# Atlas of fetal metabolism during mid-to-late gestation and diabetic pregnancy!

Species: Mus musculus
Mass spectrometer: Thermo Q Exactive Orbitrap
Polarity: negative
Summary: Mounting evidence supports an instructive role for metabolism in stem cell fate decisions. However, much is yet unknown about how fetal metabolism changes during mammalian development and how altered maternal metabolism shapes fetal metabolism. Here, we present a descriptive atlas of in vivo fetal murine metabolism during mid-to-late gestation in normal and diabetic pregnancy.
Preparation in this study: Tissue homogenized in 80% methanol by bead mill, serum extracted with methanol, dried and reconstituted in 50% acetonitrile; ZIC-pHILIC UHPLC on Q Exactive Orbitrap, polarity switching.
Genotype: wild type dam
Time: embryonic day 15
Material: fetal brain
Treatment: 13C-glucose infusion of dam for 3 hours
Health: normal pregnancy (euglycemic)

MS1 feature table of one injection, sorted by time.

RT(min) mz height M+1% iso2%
14.58 280.9046 2.0e4 - -
14.58 132.9830 1.6e4 - -
14.64 148.9606 2.3e4 - -
14.64 198.9079 1.4e4 - -
14.70 214.9330 1.6e4 - -
14.70 188.9536 1.6e4 - -
14.70 182.9817 1.5e4 - -
14.70 168.9477 1.4e4 - -
14.76 430.8728 1.4e4 - -
14.82 251.9468 2.6e4 - -
14.88 329.9240 3.3e4 - -
14.88 252.9437 1.8e4 - -
14.94 330.9215 1.9e4 - -
14.94 212.9497 1.4e4 - -
14.94 348.8607 1.4e4 - -
14.94 152.9824 1.3e4 - -
15.06 250.9473 2.1e5 - -
15.06 392.8629 4.2e4 - -
15.06 372.8758 1.7e4 - -
15.11 330.8593 1.4e4 - -
15.17 328.9245 1.9e5 - -
15.17 235.9530 6.2e4 - -
15.17 313.9306 1.5e4 - -
15.17 416.8327 1.5e4 - -
15.23 414.8444 3.2e4 27 -
15.23 184.9516 1.8e4 - -
15.23 154.9711 1.7e4 - -
15.23 388.8531 1.4e4 - -
15.23 381.2025 1.4e4 - -
15.23 198.9486 1.3e4 - -
15.23 232.9364 1.3e4 - -
15.29 314.8856 9.8e4 15 -
15.29 256.8901 1.7e4 - -
15.29 255.9182 1.5e4 - -
15.35 172.9692 1.9e5 - -
15.35 154.9586 4.9e4 - -
15.35 185.0257 2.8e4 - -
15.40 254.9187 1.4e5 - -
15.40 123.9452 2.5e4 - -
15.40 270.8926 1.3e4 - -
15.46 498.8267 1.3e4 - -
15.52 354.8781 5.9e4 - -
15.52 436.8257 1.4e4 - -
15.52 118.0078 1.2e4 - -
15.59 182.9817 1.5e4 - -
15.59 276.9257 1.3e4 - -
15.64 336.8676 3.6e4 - -
15.64 165.9422 1.6e4 - -
15.70 182.8968 8.6e4 - -
15.70 234.9320 1.7e4 - -
15.76 254.9307 1.2e4 - -
15.82 183.0308 5.6e4 - -
15.82 294.9111 3.8e4 - -
15.88 272.0185 2.3e4 - -
15.88 184.9307 2.0e4 - -
15.88 300.9038 1.9e4 - -
15.88 332.8731 1.7e4 - -
15.93 276.9010 2.9e4 - -
15.93 520.8088 1.8e4 - -
15.93 442.8308 1.6e4 - -
15.93 94.9554 1.5e4 - -
15.93 299.8875 1.4e4 - -
15.93 227.9152 1.3e4 - -
15.93 220.8865 1.2e4 - -
16.00 222.9143 1.5e5 - -
16.00 194.9514 1.1e5 - -
16.00 183.0281 9.1e4 - -
16.00 95.0038 2.0e4 - -
16.00 320.8904 1.8e4 - -
16.00 248.9271 1.5e4 - -
16.00 240.8891 1.3e4 - -
16.05 180.9571 9.5e4 14 -
16.05 376.8600 4.7e4 - -
16.05 234.9442 4.4e4 - -
16.05 290.0289 3.8e4 - -
16.05 288.8862 3.7e4 - -
16.05 206.9366 2.4e4 - -
16.05 344.8525 1.8e4 - -
16.12 460.8419 2.7e4 - -
16.12 342.8723 2.7e4 - -
16.12 247.9114 1.7e4 - -
16.12 189.9577 1.5e4 - -
16.17 246.9294 1.1e5 15 -
16.17 224.9150 6.1e4 - -
16.17 262.9076 5.6e4 - -
16.17 146.9647 3.3e4 - -
16.17 260.9231 2.7e4 - -
16.17 482.8247 2.3e4 - -
16.17 94.9822 1.3e4 - -
16.23 328.8785 9.1e4 - -
16.23 312.0108 5.6e4 - -
16.23 312.9014 5.1e4 - -
16.23 264.9080 4.6e4 - -
16.23 306.8969 4.0e4 - -
16.23 377.9824 3.6e4 - -
16.23 426.8543 2.7e4 - -
16.23 114.9503 2.3e4 - -
16.23 316.8926 2.3e4 - -
16.23 323.8738 2.0e4 - -
16.23 335.8825 1.8e4 - -
16.23 343.8701 1.4e4 - -
16.23 410.8236 1.3e4 - -
16.29 266.9288 1.1e5 - -
16.29 394.8496 7.9e4 - -
16.29 250.9201 5.5e4 - -
16.29 370.8717 4.8e4 - -
16.29 352.8935 4.0e4 - -
16.29 300.9162 3.7e4 - -
16.29 239.9289 3.2e4 - -
16.29 368.8677 3.2e4 - -
16.29 448.8363 3.0e4 - -
16.29 330.8800 2.8e4 - -
16.29 292.9086 2.6e4 - -
16.29 441.8450 2.4e4 - -
16.29 378.8726 2.4e4 - -
16.29 238.9126 2.3e4 - -
16.29 286.9221 2.0e4 - -
16.29 417.9747 1.9e4 - -
16.35 344.8763 8.9e4 - -
16.35 291.8949 8.3e4 - -
16.35 372.8927 7.5e4 - -
16.35 397.8585 7.4e4 - -
16.35 311.8903 7.0e4 - -
16.35 332.9004 6.0e4 - -
16.35 303.9019 5.6e4 - -
16.35 434.8418 4.3e4 - -
16.35 306.9213 3.6e4 - -
16.35 500.8127 3.5e4 - -
16.35 371.8693 3.3e4 - -
16.35 418.8659 3.3e4 - -
16.35 436.8441 2.9e4 - -
16.35 258.9090 2.9e4 - -
16.35 283.9060 2.8e4 - -
16.35 313.9016 2.7e4 - -
16.35 318.8878 2.5e4 - -
16.35 304.9006 2.1e4 - -
16.35 606.7779 2.0e4 - -
16.35 372.8589 1.3e4 - -
16.40 364.8722 7.9e4 - -
16.40 100.9725 7.7e4 - -
16.40 373.8845 7.4e4 - -
16.40 450.8409 7.4e4 - -
16.40 417.8552 7.4e4 - -
16.40 356.8842 6.4e4 - -
16.40 438.8644 6.0e4 - -
16.40 336.8880 5.8e4 - -
16.40 409.8664 5.5e4 - -
16.40 548.8157 5.3e4 - -
16.40 462.8484 5.2e4 - -
16.40 366.8849 5.2e4 - -
16.40 384.8754 5.2e4 - -
16.40 495.8344 5.1e4 - -
16.40 523.8184 4.7e4 - -
16.40 503.8226 4.5e4 - -
16.40 515.8302 4.4e4 - -
16.40 101.9795 4.3e4 - -
16.40 346.8876 4.3e4 - -
16.40 576.7999 4.2e4 - -
16.40 470.8358 4.1e4 - -
16.40 386.8803 4.0e4 - -
16.40 478.8566 3.5e4 - -
16.40 568.8118 3.1e4 - -
16.40 333.8982 3.0e4 - -
16.40 564.7906 2.9e4 - -
16.40 432.8575 2.6e4 - -
16.40 513.8207 2.4e4 - -
16.40 661.7761 2.2e4 - -
16.46 368.3830 9.0e4 51 -
16.46 314.8992 7.6e4 - -
16.46 505.8332 6.3e4 - -
16.46 707.7671 5.4e4 - -
16.46 419.8658 5.2e4 - -
16.46 538.8196 4.6e4 - -
16.46 485.8375 4.2e4 - -
16.46 399.8695 4.2e4 - -
16.46 452.8517 4.2e4 - -
16.46 556.8050 4.2e4 - -
16.46 122.9498 4.0e4 - -
16.46 821.7175 3.9e4 - -
16.46 558.8153 3.8e4 - -
16.46 472.8485 3.3e4 - -
16.46 644.7836 3.2e4 - -
16.46 295.4049 3.2e4 - -
16.51 685.7725 2.1e5 14 -
16.51 546.8237 1.9e5 - -
16.51 632.7903 1.7e5 - -
16.51 738.7548 1.5e5 15 -
16.51 484.8494 1.5e5 - -
16.51 771.7414 1.4e5 - -
16.51 654.7862 1.3e5 - -
16.51 378.8852 9.9e4 - -
16.51 453.8492 9.9e4 - -
16.51 182.9353 9.8e4 - -
16.51 182.9875 9.6e4 - -
16.51 348.3869 9.5e4 54 -
16.51 526.8267 9.1e4 - -
16.51 401.3690 9.0e4 - -
16.51 601.8030 8.0e4 - -
16.51 791.7379 7.8e4 - -
16.51 908.7062 7.3e4 - -
